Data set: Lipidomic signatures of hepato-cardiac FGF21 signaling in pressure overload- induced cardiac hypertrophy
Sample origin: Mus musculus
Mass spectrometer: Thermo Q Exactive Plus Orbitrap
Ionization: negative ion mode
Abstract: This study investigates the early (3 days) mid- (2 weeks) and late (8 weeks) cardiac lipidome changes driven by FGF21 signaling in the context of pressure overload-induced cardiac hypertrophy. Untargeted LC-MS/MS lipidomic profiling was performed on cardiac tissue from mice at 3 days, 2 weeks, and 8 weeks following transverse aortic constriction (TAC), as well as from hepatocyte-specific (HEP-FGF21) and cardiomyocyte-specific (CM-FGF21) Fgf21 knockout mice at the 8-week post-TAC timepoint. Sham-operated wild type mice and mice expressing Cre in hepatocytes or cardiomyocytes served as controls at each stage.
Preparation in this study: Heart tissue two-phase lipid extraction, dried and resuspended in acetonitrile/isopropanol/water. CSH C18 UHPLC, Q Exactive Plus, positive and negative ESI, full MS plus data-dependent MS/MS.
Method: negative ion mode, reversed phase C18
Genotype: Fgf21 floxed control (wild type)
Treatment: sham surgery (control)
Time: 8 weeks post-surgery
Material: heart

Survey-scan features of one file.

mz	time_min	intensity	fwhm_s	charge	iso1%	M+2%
207.1131	13.19	6.5e4	31	-	-	-
191.0817	13.19	6.2e4	38	-	-	-
312.1675	13.19	6.0e4	17	-	-	-
1141.8443	13.21	3.8e5	10	1	80	44
899.6472	13.21	3.8e5	6	1	37	-
1044.8574	13.21	3.7e5	9	1	58	28
979.5915	13.21	2.4e5	6	-	-	-
815.5628	13.21	1.7e5	8	1	40	-
723.5360	13.21	1.2e5	9	-	-	-
790.5407	13.21	1.2e5	14	-	-	-
279.1716	13.21	1.1e5	27	-	-	-
207.0043	13.21	8.9e4	20	-	-	-
160.9727	13.21	7.9e4	46	-	-	-
367.0204	13.21	7.8e4	18	-	-	-
198.9979	13.21	7.5e4	11	-	-	-
760.5848	13.21	7.4e4	9	-	-	-
595.0227	13.21	7.4e4	25	-	-	-
459.0273	13.21	6.3e4	8	-	-	-
863.6869	13.23	2.7e5	5	-	-	-
844.6433	13.23	2.0e5	7	-	-	-
387.0269	13.23	1.1e5	22	-	-	-
212.9972	13.23	7.5e4	21	-	-	-
599.0348	13.23	6.8e4	64	-	-	-
196.8781	13.23	6.5e4	25	-	-	-
617.0250	13.23	6.5e4	11	-	-	-
275.1405	13.23	6.3e4	11	-	-	-
176.8581	13.25	1.4e5	9	-	-	-
507.0281	13.25	9.3e4	12	-	-	-
433.0119	13.25	8.9e4	47	-	-	-
195.0066	13.25	8.2e4	19	-	-	-
515.0150	13.25	7.5e4	28	-	-	-
445.0320	13.25	7.5e4	35	-	-	-
455.0143	13.25	7.3e4	53	-	-	-
559.0413	13.25	7.2e4	54	-	-	-
230.9871	13.25	6.8e4	17	-	-	-
401.0425	13.25	6.8e4	43	-	-	-
431.0163	13.25	6.2e4	7	-	-	-
639.5770	13.26	2.4e5	3	-	-	-
210.8477	13.26	2.0e5	11	-	-	-
323.0137	13.26	1.1e5	35	-	-	-
200.9973	13.26	9.8e4	45	-	-	-
349.0134	13.26	9.3e4	14	-	-	-
495.0288	13.26	9.3e4	34	-	-	-
152.8854	13.26	8.7e4	19	-	-	-
353.0048	13.26	7.0e4	22	-	-	-
593.0438	13.26	6.6e4	51	-	-	-
367.0040	13.26	6.6e4	13	-	-	-
212.8450	13.26	6.5e4	25	-	-	-
621.0380	13.26	6.5e4	21	-	-	-
521.0445	13.26	6.4e4	19	-	-	-
474.2863	13.26	6.1e4	16	-	-	-
854.5926	13.26	6.0e4	17	-	-	-
433.0481	13.26	6.0e4	5	-	-	-
877.6299	13.27	2.6e5	5	1	39	-
176.8583	13.27	2.5e5	9	-	-	-
150.8883	13.27	2.5e5	4	-	-	-
180.8549	13.27	1.6e5	12	-	-	-
212.9973	13.27	1.1e5	19	-	-	-
174.9550	13.27	1.1e5	292	-	-	-
479.0338	13.27	8.7e4	52	-	-	-
188.9972	13.27	8.2e4	37	-	-	-
413.0258	13.27	8.1e4	49	-	-	-
365.0248	13.27	8.1e4	41	-	-	-
511.0402	13.27	8.0e4	349	-	-	-
435.0277	13.27	7.2e4	27	-	-	-
675.0473	13.27	6.9e4	46	-	-	-
549.0377	13.27	6.7e4	56	-	-	-
623.0541	13.27	6.4e4	39	-	-	-
243.9058	13.27	6.4e4	3	-	-	-
413.0059	13.27	6.0e4	23	-	-	-
214.0980	13.27	5.9e4	59	-	-	-
233.0040	13.29	1.1e5	286	-	-	-
883.6925	13.29	1.0e5	5	1	60	-
447.0278	13.29	8.8e4	28	-	-	-
429.0371	13.29	8.3e4	24	-	-	-
321.0182	13.29	7.9e4	144	-	-	-
239.8682	13.29	7.7e4	16	-	-	-
513.0193	13.29	6.9e4	239	-	-	-
627.0293	13.29	6.7e4	16	-	-	-
541.0509	13.29	6.5e4	17	-	-	-
180.9907	13.29	6.2e4	12	-	-	-
202.8564	13.29	6.0e4	17	-	-	-
974.6169	13.29	5.9e4	8	-	-	-
816.5931	13.30	2.0e5	4	-	-	-
832.6095	13.30	1.2e5	15	-	-	-
854.5025	13.30	1.2e5	3	-	-	-
209.0035	13.30	7.6e4	24	-	-	-
888.6625	13.30	7.5e4	4	-	-	-
399.0102	13.30	6.8e4	39	-	-	-
569.0245	13.30	6.1e4	34	-	-	-
295.0013	13.32	6.8e4	34	-	-	-
846.6029	13.33	3.3e5	4	-	-	-
1187.7522	13.33	2.1e5	9	1	72	-
936.6716	13.34	9.1e4	5	-	-	-
218.8767	13.34	8.5e4	5	-	-	-
477.0380	13.34	7.2e4	19	-	-	-
246.9998	13.36	1.1e5	102	-	-	-
176.9970	13.36	7.5e4	24	-	-	-
391.0021	13.36	7.4e4	28	-	-	-
417.0174	13.36	7.4e4	46	-	-	-
535.0219	13.36	6.0e4	11	-	-	-
830.5928	13.36	6.0e4	15	-	-	-
242.9057	13.39	3.7e5	18	-	-	-
217.8776	13.39	2.9e5	11	-	-	-
248.8257	13.39	2.1e5	16	-	-	-
338.8582	13.39	1.5e5	13	-	-	-
879.5965	13.39	7.8e4	15	-	-	-
164.9957	13.39	7.4e4	41	-	-	-
399.0267	13.39	6.2e4	6	-	-	-
195.8544	13.39	6.1e4	10	-	-	-
199.8502	13.42	2.4e5	16	-	-	-
265.0107	13.42	8.0e4	78	-	-	-
509.0243	13.42	6.7e4	30	-	-	-
239.0145	13.42	6.4e4	7	-	-	-
315.0078	13.42	6.2e4	103	-	-	-
798.6029	13.44	3.3e5	5	1	50	-
876.6804	13.44	1.1e5	10	-	-	-
230.9882	13.44	6.1e4	15	-	-	-
804.5803	13.45	3.5e5	3	-	-	-
912.6718	13.45	2.0e5	7	1	73	-
850.6671	13.45	9.4e4	4	-	-	-
163.8885	13.45	7.0e4	22	-	-	-
557.0254	13.45	6.1e4	17	-	-	-
337.0298	13.47	9.8e4	73	-	-	-
249.8919	13.47	8.5e4	14	-	-	-
326.1841	13.47	6.4e4	37	-	-	-
247.8922	13.48	4.0e5	12	-	-	-
654.5607	13.48	4.0e5	3	-	-	-
848.6189	13.48	2.4e5	4	1	58	-
367.0041	13.48	7.4e4	43	-	-	-
192.8554	13.48	6.7e4	9	-	-	-
173.8813	13.48	6.3e4	5	-	-	-
171.8842	13.49	1.9e5	11	-	-	-
219.8748	13.49	1.1e5	10	-	-	-
224.9951	13.49	8.8e4	41	-	-	-
190.8583	13.49	8.3e4	12	-	-	-
601.0309	13.49	6.8e4	38	-	-	-
483.0091	13.49	6.4e4	139	-	-	-
679.0593	13.49	6.4e4	18	-	-	-
639.0290	13.49	6.2e4	16	-	-	-
567.0283	13.49	6.0e4	9	-	-	-
822.6030	13.51	3.6e5	4	1	54	-
625.0501	13.51	6.8e4	81	-	-	-
907.6949	13.52	1.1e5	6	1	73	-
785.6452	13.53	1.8e5	6	-	-	-
743.6361	13.53	6.6e4	9	-	-	-
714.6245	13.53	6.4e4	4	-	-	-
541.0512	13.53	6.3e4	10	-	-	-
827.5992	13.53	6.1e4	8	-	-	-
959.6538	13.55	4.1e5	6	1	66	20
877.7028	13.55	3.5e5	5	1	47	-
835.6482	13.55	3.5e5	6	1	49	24
785.6584	13.55	2.8e5	4	1	34	-
1141.8447	13.55	2.1e5	7	-	-	-
994.6070	13.55	1.8e5	6	1	68	-
786.6481	13.55	1.7e5	6	-	-	-
913.6640	13.55	1.7e5	6	1	48	-
993.6078	13.55	1.4e5	5	-	-	-
726.6372	13.55	1.0e5	6	-	-	-
401.0060	13.55	8.6e4	169	-	-	-
631.0414	13.55	6.7e4	10	-	-	-
609.0386	13.55	6.7e4	10	-	-	-
1046.8639	13.55	6.5e4	8	-	-	-
637.5897	13.56	2.9e5	11	1	39	-
824.6196	13.56	9.1e4	5	-	-	-
481.0129	13.56	6.4e4	44	-	-	-
607.0598	13.56	6.0e4	20	-	-	-
856.6238	13.58	3.1e5	5	1	56	-
212.9971	13.58	7.2e4	5	-	-	-
173.1002	13.58	6.4e4	35	-	-	-
874.6551	13.59	1.5e5	8	1	55	-
169.0071	13.59	5.9e4	140	-	-	-
1024.7388	13.62	8.5e4	6	1	74	-
176.8582	13.64	1.6e5	7	-	-	-
710.6317	13.65	3.0e5	4	1	43	-
727.6219	13.65	1.7e5	3	-	-	-
212.9972	13.65	8.9e4	10	-	-	-
180.9725	13.65	7.3e4	65	-	-	-
199.8503	13.67	3.0e5	15	-	-	-
356.9995	13.67	8.2e4	123	-	-	-
219.8748	13.68	1.4e5	14	-	-	-
249.8919	13.68	1.1e5	14	-	-	-
197.8071	13.68	7.2e4	11	-	-	-
171.8842	13.70	2.7e5	13	-	-	-
820.6453	13.70	2.3e5	8	1	55	-
786.6029	13.70	1.3e5	5	-	-	-
767.5704	13.70	1.0e5	4	-	-	-
200.8505	13.70	6.5e4	14	-	-	-
545.0257	13.70	6.4e4	30	-	-	-
684.6156	13.71	3.3e5	6	1	44	-
808.6244	13.71	2.0e5	4	1	42	-
247.8238	13.71	6.3e4	23	-	-	-
336.8564	13.73	2.7e5	17	-	-	-
640.5896	13.73	2.0e5	3	-	-	-
246.8949	13.73	1.7e5	13	-	-	-
701.6059	13.73	1.6e5	5	1	45	-
210.8479	13.73	1.6e5	15	-	-	-
197.8514	13.73	1.3e5	10	-	-	-
190.8583	13.73	1.3e5	13	-	-	-
195.8544	13.73	9.7e4	12	-	-	-
192.8554	13.73	9.4e4	14	-	-	-
172.8887	13.73	8.5e4	71	-	-	-
197.9056	13.73	7.2e4	14	-	-	-
173.8813	13.74	1.2e5	11	-	-	-
846.6603	13.74	1.1e5	11	1	61	-
874.7005	13.75	2.6e5	3	1	44	-
832.6249	13.75	1.4e5	5	1	62	-
746.6118	13.75	1.0e5	18	-	-	-
704.6210	13.75	1.0e5	3	-	-	-
271.0212	13.75	6.1e4	37	-	-	-
900.6715	13.77	1.3e5	6	1	46	-
1055.7335	13.77	1.1e5	4	1	55	-
399.0101	13.77	6.2e4	6	-	-	-
421.0123	13.77	6.2e4	32	-	-	-
847.6924	13.78	3.0e5	5	1	43	-
792.5828	13.78	2.9e5	4	1	58	-
806.6082	13.78	2.8e5	5	-	-	-
176.8583	13.78	1.6e5	12	-	-	-
668.5765	13.78	1.4e5	3	-	-	-
836.6186	13.78	1.1e5	3	-	-	-
1018.7434	13.78	9.7e4	5	-	-	-
180.8894	13.78	7.4e4	10	-	-	-
962.6870	13.80	1.2e5	4	1	51	-
218.8774	13.81	1.1e5	25	-	-	-
885.7083	13.82	1.6e5	5	1	59	-
349.0135	13.83	7.5e4	31	-	-	-
453.0186	13.83	7.0e4	27	-	-	-
849.6638	13.85	4.0e5	6	1	41	22
973.6698	13.85	3.9e5	7	1	65	30
758.6079	13.85	2.5e5	7	1	56	-
799.6623	13.85	2.2e5	6	-	-	-
799.6737	13.85	2.2e5	4	1	64	-
1008.6225	13.85	1.9e5	6	1	63	-
927.6797	13.85	1.8e5	6	1	66	-
1007.6230	13.85	1.1e5	5	-	-	-
861.5938	13.85	8.5e4	11	-	-	-
723.5360	13.85	8.0e4	14	-	-	-
206.9879	13.85	7.5e4	27	-	-	-
840.6232	13.85	7.3e4	7	-	-	-
509.0243	13.85	6.5e4	17	-	-	-
638.5933	13.85	6.2e4	7	-	-	-
483.0457	13.85	5.9e4	20	-	-	-
862.6551	13.86	1.5e5	7	1	55	-
210.8479	13.86	1.4e5	8	-	-	-
889.6750	13.86	1.3e5	12	-	-	-
245.0041	13.86	7.1e4	16	-	-	-
176.9971	13.88	6.8e4	71	-	-	-
537.0182	13.88	6.0e4	64	-	-	-
749.5886	13.89	3.1e5	4	1	66	-
808.6240	13.89	1.4e5	6	1	55	-
782.6078	13.89	1.4e5	5	-	-	-
1100.7705	13.89	8.2e4	3	1	66	-
747.6109	13.89	6.5e4	14	-	-	-
230.9872	13.89	6.5e4	13	-	-	-
1000.7390	13.91	2.6e5	5	1	53	-
874.6342	13.91	1.9e5	4	1	58	-
888.6715	13.92	2.4e5	11	-	-	-
1479.9558	13.92	1.1e5	6	1	72	-
577.0320	13.92	7.0e4	81	-	-	-
1026.7547	13.94	1.5e5	5	1	73	-
230.9883	13.94	7.9e4	12	-	-	-
682.5916	13.95	3.8e5	4	-	-	-
938.6871	13.95	8.9e4	5	-	-	-
326.1842	13.95	7.4e4	64	-	-	-
209.0035	13.95	6.5e4	17	-	-	-
161.8844	13.97	3.8e5	46	-	-	-
698.6311	13.97	2.1e5	5	1	45	-
210.8479	13.97	2.1e5	7	-	-	-
226.9943	13.97	1.2e5	14	-	-	-
231.0047	13.97	9.3e4	12	-	-	-
421.0123	13.97	8.6e4	9	-	-	-
255.0061	13.97	7.2e4	34	-	-	-
1007.7335	13.98	4.2e5	4	1	65	-
200.9393	13.98	3.1e5	83	-	-	-
798.4802	13.98	2.1e5	3	-	-	-
176.8584	13.98	1.9e5	24	-	-	-
1011.8729	13.98	1.5e5	3	1	59	-
234.9293	13.98	1.4e5	70	-	-	-
734.5926	13.98	9.9e4	3	-	-	-
1033.7487	13.98	9.1e4	4	1	70	-
300.9920	13.98	8.5e4	177	-	-	-
609.0385	13.98	8.1e4	21	-	-	-
154.9914	13.98	7.9e4	183	-	-	-
385.0115	13.98	7.5e4	20	-	-	-
268.9858	13.98	7.4e4	143	-	-	-
565.0490	13.98	7.2e4	70	-	-	-
242.9886	13.98	7.0e4	10	-	-	-
633.0376	13.98	6.8e4	22	-	-	-
601.0310	13.98	6.7e4	69	-	-	-
445.0320	13.98	6.6e4	6	-	-	-
575.0531	13.98	6.6e4	46	-	-	-
495.0287	13.98	6.0e4	19	-	-	-
164.8879	14.00	1.4e5	14	-	-	-
826.6342	14.00	1.1e5	3	-	-	-
746.6152	14.00	9.9e4	19	-	-	-
784.6232	14.00	9.0e4	3	-	-	-
497.0247	14.00	8.4e4	31	-	-	-
533.0427	14.00	8.0e4	150	-	-	-
467.0342	14.00	6.5e4	20	-	-	-
160.9727	14.00	6.2e4	33	-	-	-
571.0414	14.00	6.2e4	13	-	-	-
569.0245	14.00	6.1e4	40	-	-	-
671.0354	14.00	6.1e4	29	-	-	-
873.6797	14.01	3.0e5	3	-	-	-
178.8873	14.01	1.5e5	85	-	-	-
970.6666	14.01	1.5e5	3	-	-	-
283.0013	14.01	1.0e5	69	-	-	-
176.8866	14.01	1.0e5	70	-	-	-
353.0247	14.01	8.5e4	39	-	-	-
715.6224	14.01	8.0e4	4	-	-	-
1076.7696	14.01	7.7e4	3	-	-	-
235.9306	14.01	7.5e4	84	-	-	-
284.9972	14.01	7.2e4	53	-	-	-
244.9036	14.01	6.8e4	15	-	-	-
643.0409	14.01	6.2e4	33	-	-	-
451.0027	14.01	6.0e4	53	-	-	-
325.1811	14.02	2.4e5	41	-	-	-
800.6184	14.02	1.8e5	4	1	57	-
363.0096	14.02	8.1e4	24	-	-	-
220.9838	14.02	7.6e4	154	-	-	-
381.0202	14.02	6.2e4	15	-	-	-
850.6345	14.05	2.4e5	4	1	59	-
1052.7708	14.05	1.9e5	6	1	66	-
199.8502	14.07	2.4e5	7	-	-	-
289.0118	14.07	7.9e4	44	-	-	-
245.0041	14.07	7.2e4	12	-	-	-
301.0118	14.07	7.2e4	53	-	-	-
182.9865	14.07	7.1e4	207	-	-	-
806.5985	14.08	3.1e5	5	1	61	-
1057.7498	14.08	2.2e5	3	1	47	-
242.8235	14.08	2.2e5	56	-	-	-
682.5919	14.08	2.1e5	3	-	-	-
862.7124	14.08	1.7e5	7	1	34	-
248.8257	14.10	2.4e5	54	-	-	-
332.8561	14.10	1.1e5	54	-	-	-
247.8238	14.10	6.9e4	45	-	-	-
212.9102	14.11	8.5e4	54	-	-	-
199.8502	14.13	3.2e5	5	-	-	-
210.8479	14.13	1.8e5	7	-	-	-
219.8781	14.13	1.7e5	89	-	-	-
206.9720	14.13	1.2e5	25	-	-	-
367.0209	14.13	6.5e4	9	-	-	-
341.1962	14.13	6.5e4	56	-	-	-
984.7446	14.15	1.7e5	5	1	65	-
826.6351	14.15	1.5e5	5	1	44	-
890.6985	14.16	8.8e4	7	-	-	-
240.8251	14.17	3.0e5	56	-	-	-
694.6370	14.17	2.3e5	4	-	-	-
515.0151	14.19	6.5e4	11	-	-	-
668.6210	14.20	1.5e5	4	-	-	-
1125.8500	14.20	9.4e4	7	1	89	-
1028.8638	14.21	1.2e5	7	1	59	-
706.6369	14.23	1.8e5	4	1	49	-
723.6273	14.23	8.3e4	3	-	-	-
304.8662	14.23	7.5e4	61	-	-	-
712.6474	14.25	2.9e5	6	1	46	-
199.8042	14.25	1.0e5	33	-	-	-
391.0026	14.25	6.3e4	6	-	-	-
729.6369	14.26	1.4e5	4	-	-	-
784.6238	14.26	8.9e4	5	-	-	-
758.6080	14.26	7.2e4	3	-	-	-
794.5984	14.27	3.7e5	3	1	68	-
670.5923	14.27	3.6e5	3	-	-	-
210.8479	14.27	1.4e5	7	-	-	-
238.9322	14.27	9.3e4	67	-	-	-
429.0371	14.27	7.1e4	22	-	-	-
389.0063	14.27	6.6e4	120	-	-	-
177.8880	14.27	6.2e4	23	-	-	-
176.8582	14.28	2.3e5	7	-	-	-
250.9949	14.28	1.2e5	321	-	-	-
483.0459	14.28	7.8e4	31	-	-	-
230.9873	14.28	7.5e4	30	-	-	-
609.0386	14.28	6.5e4	13	-	-	-
332.9985	14.28	6.4e4	20	-	-	-
195.0067	14.28	6.3e4	21	-	-	-
255.0262	14.28	6.3e4	12	-	-	-
295.0014	14.28	6.0e4	24	-	-	-
349.0134	14.28	6.0e4	20	-	-	-
199.8503	14.30	3.8e5	26	-	-	-
249.8919	14.30	1.8e5	9	-	-	-
581.5272	14.30	1.6e5	6	-	-	-
197.9056	14.30	1.2e5	7	-	-	-
1310.1227	14.30	1.1e5	5	1	109	-
469.0296	14.30	9.2e4	84	-	-	-
152.9102	14.30	8.8e4	14	-	-	-
222.8737	14.30	8.3e4	16	-	-	-
224.8707	14.30	7.9e4	22	-	-	-
209.0925	14.30	7.2e4	11	-	-	-
209.9484	14.30	6.9e4	14	-	-	-
202.8565	14.30	6.7e4	33	-	-	-
547.0587	14.30	6.7e4	44	-	-	-
279.0064	14.30	6.1e4	5	-	-	-
195.8544	14.32	4.0e5	6	-	-	-
173.8813	14.32	3.7e5	6	-	-	-
170.8321	14.32	3.6e5	6	-	-	-
161.9124	14.32	3.3e5	6	-	-	-
637.5898	14.32	3.0e5	5	1	49	-
168.8352	14.32	2.6e5	6	-	-	-
163.8391	14.32	2.6e5	6	-	-	-
165.8362	14.32	2.6e5	5	-	-	-
